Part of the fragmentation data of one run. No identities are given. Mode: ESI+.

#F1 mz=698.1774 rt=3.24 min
mass/charge Abundance
521.1418    13
594.1653    19
638.1570    100
698.1787    47

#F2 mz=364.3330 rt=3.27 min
mass/charge Abundance
96.0927     4
255.2608    9
263.1514    5
273.2748    8
281.1830    4
311.2390    4
322.2206    5
323.2252    100
327.2974    4
329.2967    60
347.3043    63
364.3376    14

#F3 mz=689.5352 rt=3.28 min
mass/charge Abundance
629.4825    100
689.5338    6

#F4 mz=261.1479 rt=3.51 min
mass/charge Abundance
98.9761     100
99.9788     18
99.9869     6
139.0168    11
140.0017    28
141.0067    26
141.0381    6
158.9974    7
159.0257    9
159.9985    33
160.0388    38
200.0504    5
201.0123    5
201.0314    7
201.0593    14
216.9644    7

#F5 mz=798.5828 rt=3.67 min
mass/charge Abundance
149.0232    22
167.0325    6
279.1587    8
391.2845    100
408.3109    4
798.5764    20

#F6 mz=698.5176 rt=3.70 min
mass/charge Abundance
171.0982    3
227.1258    13
381.2238    3
399.2358    27
491.3736    10
493.3859    25
509.3816    22
638.1368    3
638.1623    6
663.4800    49
681.4854    7
698.5172    100

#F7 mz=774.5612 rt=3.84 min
mass/charge Abundance
184.0724    13
534.3121    2
615.4944    2
633.4696    1
756.5457    11
772.1234    1
774.5514    100

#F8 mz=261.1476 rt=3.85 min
mass/charge Abundance
96.9596     5
98.9755     100
99.9804     37
140.0009    38
140.0159    14
140.9649    8
141.0052    30
141.0504    10
158.9973    18
159.0329    11
159.0379    7
159.9116    4
159.9915    8
160.0350    24
178.0724    7
180.9837    9
200.0602    5
201.0195    5
201.0656    17
202.1227    7
220.1424    10
261.1486    5

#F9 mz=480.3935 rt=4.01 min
mass/charge Abundance
88.1133     63
89.1150     27
90.1240     9
445.3702    5
471.8739    4
480.3950    100

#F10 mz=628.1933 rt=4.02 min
mass/charge Abundance
207.0288    8
223.0630    21
266.9976    24
281.0491    18
297.0825    7
341.0165    20
355.0711    99
371.1007    100
429.0844    10
429.1018    5
439.3367    9
445.1163    26
593.1529    11
611.1680    6
628.1943    72

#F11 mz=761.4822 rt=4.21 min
mass/charge Abundance
179.1026    4
203.1390    4
219.1744    68
614.1776    6
688.4057    5
744.4534    6
744.4909    5
761.4796    100

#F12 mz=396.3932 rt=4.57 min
mass/charge Abundance
59.0629     100
338.3438    26
379.2303    4
396.3941    62

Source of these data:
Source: Homo sapiens
This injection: material: plasma
Title: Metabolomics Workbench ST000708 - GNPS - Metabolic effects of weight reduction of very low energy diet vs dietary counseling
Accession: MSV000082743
